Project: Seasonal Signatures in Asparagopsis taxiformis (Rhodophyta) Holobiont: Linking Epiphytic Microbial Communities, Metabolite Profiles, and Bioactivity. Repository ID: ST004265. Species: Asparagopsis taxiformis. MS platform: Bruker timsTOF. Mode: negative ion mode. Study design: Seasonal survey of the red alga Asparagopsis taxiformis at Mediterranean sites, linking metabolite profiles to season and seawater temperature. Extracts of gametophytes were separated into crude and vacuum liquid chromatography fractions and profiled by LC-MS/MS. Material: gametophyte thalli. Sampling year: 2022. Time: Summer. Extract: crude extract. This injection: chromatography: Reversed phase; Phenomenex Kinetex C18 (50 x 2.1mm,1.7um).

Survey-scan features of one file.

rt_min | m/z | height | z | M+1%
11.22 | 761.6182 | 1.3e3 | - | -
11.24 | 966.5542 | 2.0e3 | - | -
11.24 | 672.2919 | 1.9e3 | - | -
11.25 | 702.3052 | 2.6e3 | - | -
11.25 | 250.1453 | 1.6e3 | - | -
11.25 | 796.4610 | 1.4e3 | - | -
11.31 | 497.3410 | 3.6e3 | - | -
11.31 | 641.2937 | 1.8e3 | - | -
11.35 | 595.4728 | 2.9e3 | - | -
11.40 | 708.2573 | 1.9e3 | - | -
11.40 | 101.9339 | 1.5e3 | - | -
11.40 | 625.5057 | 1.1e3 | - | -
11.42 | 570.2441 | 1.7e3 | - | -
11.47 | 479.3157 | 1.6e3 | - | -
11.47 | 421.1486 | 1.4e3 | - | -
11.49 | 605.4790 | 2.9e3 | - | -
11.49 | 672.2757 | 2.4e3 | - | -
11.49 | 391.0217 | 2.0e3 | - | -
11.51 | 556.3021 | 2.3e3 | - | -
11.51 | 641.3062 | 1.6e3 | - | -
11.51 | 581.4335 | 1.4e3 | - | -
11.53 | 437.3195 | 3.0e3 | - | -
11.53 | 720.2951 | 1.7e3 | - | -
11.53 | 405.0371 | 1.7e3 | - | -
11.53 | 305.0035 | 1.7e3 | - | -
11.56 | 328.2861 | 1.8e3 | - | -
11.56 | 703.2986 | 1.4e3 | - | -
11.56 | 536.2954 | 1.4e3 | - | -
11.58 | 234.9210 | 2.5e3 | - | -
11.58 | 456.2703 | 1.7e3 | - | -
11.58 | 314.8938 | 1.4e3 | - | -
11.62 | 174.8874 | 1.8e3 | - | -
11.64 | 240.9084 | 3.5e3 | - | -
11.64 | 239.9117 | 2.4e3 | - | -
11.64 | 316.8899 | 2.3e3 | - | -
11.66 | 135.8949 | 3.0e3 | - | -
11.66 | 174.9541 | 2.4e3 | - | -
11.66 | 156.9435 | 1.9e3 | - | -
11.68 | 176.9496 | 3.0e3 | - | -
11.68 | 378.8522 | 2.6e3 | - | -
11.68 | 376.8566 | 2.5e3 | - | -
11.68 | 320.8817 | 2.0e3 | - | -
11.68 | 416.8153 | 1.8e3 | - | -
11.68 | 298.8792 | 1.7e3 | - | -
11.70 | 278.8719 | 3.3e3 | - | -
11.70 | 180.9410 | 3.1e3 | - | -
11.70 | 158.9388 | 2.8e3 | - | -
11.72 | 226.8306 | 2.3e3 | - | -
11.72 | 100.9681 | 1.9e3 | - | -
11.72 | 356.8481 | 1.6e3 | - | -
11.73 | 277.8750 | 3.4e3 | - | -
11.73 | 132.9004 | 1.6e3 | - | -
11.79 | 354.8558 | 2.4e3 | - | -
11.79 | 156.9553 | 1.4e3 | - | -
11.79 | 118.9420 | 1.1e3 | - | -
11.80 | 274.8800 | 3.0e3 | - | -
11.82 | 119.9471 | 2.2e3 | - | -
11.85 | 248.8955 | 1.7e3 | - | -
11.85 | 410.8230 | 1.3e3 | - | -
11.87 | 188.9054 | 1.6e3 | - | -
11.89 | 180.9265 | 2.3e3 | - | -
11.89 | 120.9488 | 1.8e3 | - | -
11.89 | 368.8367 | 1.3e3 | - | -
11.91 | 116.9725 | 2.1e3 | - | -
11.91 | 178.9032 | 1.9e3 | - | -
11.91 | 288.8882 | 1.7e3 | - | -
11.93 | 450.8315 | 1.3e3 | - | -
11.94 | 458.8277 | 2.8e3 | - | -
11.94 | 138.9106 | 2.1e3 | - | -
11.94 | 498.8200 | 1.7e3 | - | -
11.94 | 408.8292 | 1.1e3 | - | -
12.02 | 244.8752 | 3.4e3 | - | -
12.05 | 240.8712 | 2.1e3 | - | -
12.05 | 534.8176 | 1.7e3 | - | -
12.05 | 192.9116 | 1.4e3 | - | -
12.07 | 522.8067 | 2.6e3 | - | -
12.07 | 115.9208 | 2.2e3 | - | -
12.07 | 425.8488 | 1.8e3 | - | -
12.08 | 580.8133 | 2.3e3 | - | -
12.08 | 390.8322 | 1.8e3 | - | -
12.08 | 428.8553 | 1.7e3 | - | -
12.08 | 456.8047 | 1.6e3 | - | -
12.08 | 328.8897 | 1.4e3 | - | -
12.10 | 176.8955 | 3.0e3 | - | -
12.10 | 758.7530 | 1.6e3 | - | -
12.12 | 401.8711 | 3.6e3 | - | -
12.12 | 620.7858 | 2.5e3 | - | -
12.12 | 562.7999 | 2.4e3 | - | -
12.12 | 726.7485 | 2.0e3 | - | -
12.12 | 373.8858 | 1.9e3 | - | -
12.12 | 779.7320 | 1.3e3 | - | -
12.12 | 573.8081 | 1.2e3 | - | -
12.12 | 593.8069 | 1.2e3 | - | -
12.14 | 270.9430 | 2.5e3 | - | -
12.14 | 693.7641 | 1.9e3 | - | -
12.14 | 284.8678 | 1.8e3 | - | -
12.14 | 662.7713 | 1.5e3 | - | -
12.14 | 428.8388 | 1.5e3 | - | -
12.14 | 668.7706 | 1.5e3 | - | -
12.14 | 646.7868 | 1.4e3 | - | -
12.16 | 310.9355 | 2.7e3 | - | -
12.16 | 540.8210 | 2.6e3 | - | -
12.16 | 628.7717 | 2.5e3 | - | -
12.16 | 840.6998 | 1.8e3 | - | -
12.16 | 626.7896 | 1.7e3 | - | -
12.16 | 470.8439 | 1.5e3 | - | -
12.18 | 384.8768 | 3.7e3 | - | -
12.18 | 416.8996 | 3.0e3 | - | -
12.18 | 640.7820 | 2.8e3 | - | -
12.18 | 738.7572 | 1.9e3 | - | -
12.18 | 584.7949 | 1.1e3 | - | -
12.19 | 160.9497 | 1.9e3 | - | -
12.19 | 652.7901 | 1.8e3 | - | -
12.19 | 395.8511 | 1.8e3 | - | -
12.19 | 734.7356 | 1.6e3 | - | -
12.19 | 348.3885 | 1.4e3 | - | -
12.19 | 732.7539 | 1.2e3 | - | -
12.19 | 414.8649 | 1.2e3 | - | -
12.19 | 116.9600 | 1.1e3 | - | -
12.21 | 559.8161 | 3.3e3 | - | -
12.21 | 685.7765 | 3.1e3 | - | -
12.21 | 587.7995 | 2.5e3 | - | -
12.21 | 673.7678 | 2.2e3 | - | -
12.21 | 246.9429 | 2.0e3 | - | -
12.21 | 381.8744 | 1.9e3 | - | -
12.21 | 204.9709 | 1.9e3 | - | -
12.21 | 771.7441 | 1.9e3 | - | -
12.21 | 474.8483 | 1.7e3 | - | -
12.21 | 567.8028 | 1.6e3 | - | -
12.21 | 526.8301 | 1.4e3 | - | -
12.21 | 791.7396 | 1.3e3 | - | -
12.21 | 441.8653 | 1.1e3 | - | -
12.23 | 375.8702 | 3.6e3 | - | -
12.23 | 930.6898 | 2.5e3 | - | -
12.23 | 350.8399 | 1.8e3 | - | -
12.23 | 746.7460 | 1.7e3 | - | -
12.23 | 758.7530 | 1.6e3 | - | -
12.23 | 351.8915 | 1.6e3 | - | -
12.23 | 376.8898 | 1.5e3 | - | -
12.23 | 654.7875 | 1.4e3 | - | -
12.23 | 576.8059 | 1.2e3 | - | -
12.25 | 417.8618 | 3.5e3 | - | -
12.25 | 641.7785 | 1.9e3 | - | -
12.25 | 694.7612 | 1.6e3 | - | -
12.25 | 335.9001 | 1.5e3 | - | -
12.25 | 648.7689 | 1.5e3 | - | -
12.25 | 348.8889 | 1.4e3 | - | -
12.25 | 661.7747 | 1.3e3 | - | -
12.26 | 355.8741 | 2.6e3 | - | -
12.26 | 166.9576 | 2.1e3 | - | -
12.26 | 184.9682 | 1.7e3 | - | -
12.28 | 376.9072 | 3.4e3 | - | -
12.28 | 142.9963 | 1.6e3 | - | -
12.28 | 450.8339 | 1.3e3 | - | -
12.28 | 630.7851 | 1.1e3 | - | -
12.30 | 482.8719 | 1.8e3 | - | -
12.31 | 368.8850 | 2.1e3 | - | -
12.31 | 609.7914 | 1.5e3 | - | -
12.31 | 588.7962 | 1.4e3 | - | -
12.33 | 434.8554 | 3.3e3 | - | -
12.33 | 402.8693 | 1.7e3 | - | -
12.33 | 328.8882 | 1.6e3 | - | -
12.33 | 470.8386 | 1.6e3 | - | -
12.33 | 482.8311 | 1.4e3 | - | -
12.35 | 555.8101 | 1.9e3 | - | -
12.35 | 670.7572 | 1.8e3 | - | -
12.35 | 178.9632 | 1.5e3 | - | -
12.37 | 244.9062 | 3.0e3 | - | -
12.37 | 564.7925 | 1.9e3 | - | -
12.38 | 436.8441 | 2.8e3 | - | -
12.38 | 396.8621 | 1.9e3 | - | -
12.40 | 364.8764 | 1.9e3 | - | -
12.40 | 476.8366 | 1.8e3 | - | -
12.43 | 272.8838 | 3.2e3 | - | -
12.45 | 449.8446 | 1.7e3 | - | -
12.45 | 450.8397 | 1.4e3 | - | -
12.50 | 376.8662 | 1.6e3 | - | -
12.50 | 452.8151 | 1.2e3 | - | -
12.55 | 446.8399 | 1.4e3 | - | -
12.57 | 370.8732 | 3.7e3 | - | -
12.59 | 304.9015 | 1.9e3 | - | -
12.67 | 198.9367 | 1.6e3 | - | -
12.69 | 224.9162 | 2.9e3 | - | -
12.69 | 142.9963 | 1.5e3 | - | -
12.73 | 452.8156 | 1.4e3 | - | -
12.74 | 264.9088 | 3.4e3 | - | -
12.74 | 330.8804 | 2.4e3 | - | -
12.85 | 204.9713 | 1.5e3 | - | -
12.90 | 158.9441 | 1.7e3 | - | -
12.93 | 260.8927 | 2.2e3 | - | -
12.98 | 172.9585 | 1.3e3 | - | -
13.00 | 300.8855 | 1.3e3 | - | -
13.05 | 198.9185 | 1.4e3 | - | -
13.10 | 198.9364 | 1.2e3 | - | -
13.14 | 176.9363 | 2.3e3 | - | -
13.17 | 220.9003 | 1.4e3 | - | -
13.21 | 217.0034 | 2.7e3 | - | -
13.24 | 201.0257 | 1.6e3 | - | -
13.26 | 246.9303 | 1.2e3 | - | -
13.38 | 452.8122 | 1.1e3 | - | -
13.43 | 346.8479 | 1.3e3 | - | -
13.51 | 330.8807 | 1.7e3 | - | -
13.57 | 270.9428 | 1.9e3 | - | -
13.57 | 436.8425 | 1.6e3 | - | -
13.57 | 458.8288 | 1.3e3 | - | -
13.58 | 328.8806 | 3.7e3 | - | -
13.58 | 291.8964 | 1.8e3 | - | -
13.58 | 364.8743 | 1.7e3 | - | -
13.58 | 246.9305 | 1.6e3 | - | -
13.58 | 306.8979 | 1.2e3 | - | -
13.60 | 344.8782 | 1.9e3 | - | -
13.60 | 397.8603 | 1.4e3 | - | -
13.62 | 310.8781 | 3.7e3 | - | -
13.62 | 156.9434 | 1.9e3 | - | -
13.62 | 417.8581 | 1.2e3 | - | -
13.63 | 204.9707 | 1.7e3 | - | -
13.63 | 311.8931 | 1.2e3 | - | -
13.65 | 376.9070 | 1.7e3 | - | -
13.67 | 166.9575 | 2.1e3 | - | -
13.67 | 416.8998 | 1.3e3 | - | -
13.67 | 262.9076 | 1.2e3 | - | -
13.69 | 299.0451 | 2.7e3 | - | -
13.69 | 310.9356 | 2.0e3 | - | -
13.69 | 184.9681 | 1.3e3 | - | -
13.69 | 246.9428 | 1.3e3 | - | -
13.71 | 407.0164 | 2.5e3 | - | -
13.71 | 341.0449 | 2.0e3 | - | -
13.71 | 447.0096 | 1.5e3 | - | -
13.73 | 309.1714 | 2.5e3 | - | -
13.73 | 512.9809 | 2.3e3 | - | -
13.73 | 472.9879 | 1.5e3 | - | -
13.81 | 394.8514 | 3.4e3 | - | -
13.81 | 416.8424 | 3.4e3 | - | -
13.81 | 506.8328 | 3.0e3 | - | -
13.81 | 434.8469 | 2.4e3 | - | -
13.83 | 288.8878 | 2.2e3 | - | -
13.83 | 456.8346 | 2.2e3 | - | -
13.83 | 546.8260 | 1.2e3 | - | -
13.84 | 244.9062 | 3.2e3 | - | -
13.84 | 500.8160 | 1.6e3 | - | -
13.84 | 458.8275 | 1.6e3 | - | -
13.88 | 612.7972 | 1.8e3 | - | -
13.88 | 284.8678 | 1.4e3 | - | -
13.90 | 209.1548 | 3.3e3 | - | -
13.93 | 434.8542 | 1.5e3 | - | -
13.95 | 328.1684 | 2.0e3 | - | -
13.97 | 392.8554 | 1.7e3 | - | -
13.99 | 206.1554 | 3.0e3 | - | -
13.99 | 244.8751 | 2.6e3 | - | -
14.00 | 311.1689 | 3.7e3 | - | -
14.00 | 178.9032 | 2.0e3 | - | -
14.00 | 171.1388 | 1.8e3 | - | -
14.14 | 319.2314 | 1.5e3 | - | -
14.16 | 339.2003 | 3.2e3 | - | -
14.16 | 248.8955 | 1.2e3 | - | -
14.17 | 274.1820 | 1.8e3 | - | -
14.21 | 221.1546 | 1.2e3 | - | -
14.24 | 366.1657 | 2.5e3 | - | -
14.28 | 236.1055 | 1.4e3 | - | -
14.29 | 701.3277 | 2.5e3 | - | -
14.29 | 240.0790 | 1.5e3 | - | -
14.33 | 443.1414 | 2.1e3 | - | -
14.35 | 409.2653 | 2.8e3 | - | -
14.35 | 419.1517 | 1.7e3 | - | -
14.35 | 449.2947 | 1.6e3 | - | -
14.35 | 465.3132 | 1.5e3 | - | -
14.35 | 687.3120 | 1.3e3 | - | -
14.36 | 119.0350 | 1.4e3 | - | -
14.36 | 367.1640 | 1.4e3 | - | -
14.38 | 327.1798 | 1.6e3 | - | -
14.40 | 429.2474 | 3.6e3 | - | -
14.40 | 534.4090 | 2.1e3 | - | -
14.40 | 617.4826 | 1.8e3 | - | -
14.40 | 307.1957 | 1.8e3 | - | -
14.40 | 642.5757 | 1.3e3 | - | -
14.41 | 519.3913 | 2.7e3 | - | -
14.41 | 467.2311 | 2.4e3 | - | -
14.41 | 375.2939 | 2.2e3 | - | -
14.41 | 516.2882 | 1.8e3 | - | -
14.41 | 535.2126 | 1.1e3 | - | -
14.43 | 686.3089 | 3.7e3 | - | -
14.43 | 453.2712 | 3.0e3 | - | -
14.43 | 312.2912 | 2.5e3 | - | -
14.43 | 225.1862 | 2.5e3 | - | -
14.43 | 343.2675 | 1.7e3 | - | -
14.45 | 533.3519 | 3.1e3 | 1 | 53
14.45 | 444.2444 | 3.1e3 | - | -
14.45 | 677.5499 | 2.7e3 | - | -
14.45 | 172.9581 | 2.4e3 | - | -
14.45 | 701.5941 | 2.0e3 | 1 | 62
14.45 | 100.9336 | 1.8e3 | - | -
14.45 | 489.2686 | 1.5e3 | - | -
14.45 | 605.4793 | 1.2e3 | - | -
14.45 | 495.3669 | 1.2e3 | - | -
14.47 | 468.2894 | 1.9e3 | - | -
14.47 | 587.3392 | 1.2e3 | - | -
14.48 | 511.3602 | 3.5e3 | 1 | 46
14.48 | 641.5732 | 2.3e3 | - | -
14.50 | 718.3148 | 3.1e3 | - | -
14.50 | 213.1863 | 2.2e3 | - | -
14.50 | 118.9269 | 1.8e3 | - | -
14.50 | 678.5527 | 1.7e3 | - | -
14.52 | 690.2839 | 2.3e3 | - | -
14.52 | 469.2394 | 2.0e3 | - | -
14.52 | 261.0601 | 1.7e3 | - | -
14.52 | 679.5491 | 1.6e3 | - | -
14.53 | 465.2244 | 2.0e3 | - | -
14.53 | 676.2787 | 1.8e3 | - | -
14.55 | 119.9471 | 2.0e3 | - | -
14.55 | 475.3866 | 1.7e3 | - | -
14.57 | 299.0448 | 1.4e3 | - | -
14.59 | 240.0793 | 1.5e3 | - | -
14.62 | 465.3133 | 1.1e3 | - | -
14.64 | 221.0674 | 1.5e3 | - | -
14.66 | 239.2020 | 2.9e3 | - | -
14.66 | 156.9549 | 2.0e3 | - | -
14.71 | 180.9263 | 2.1e3 | - | -
14.73 | 248.8952 | 1.5e3 | - | -
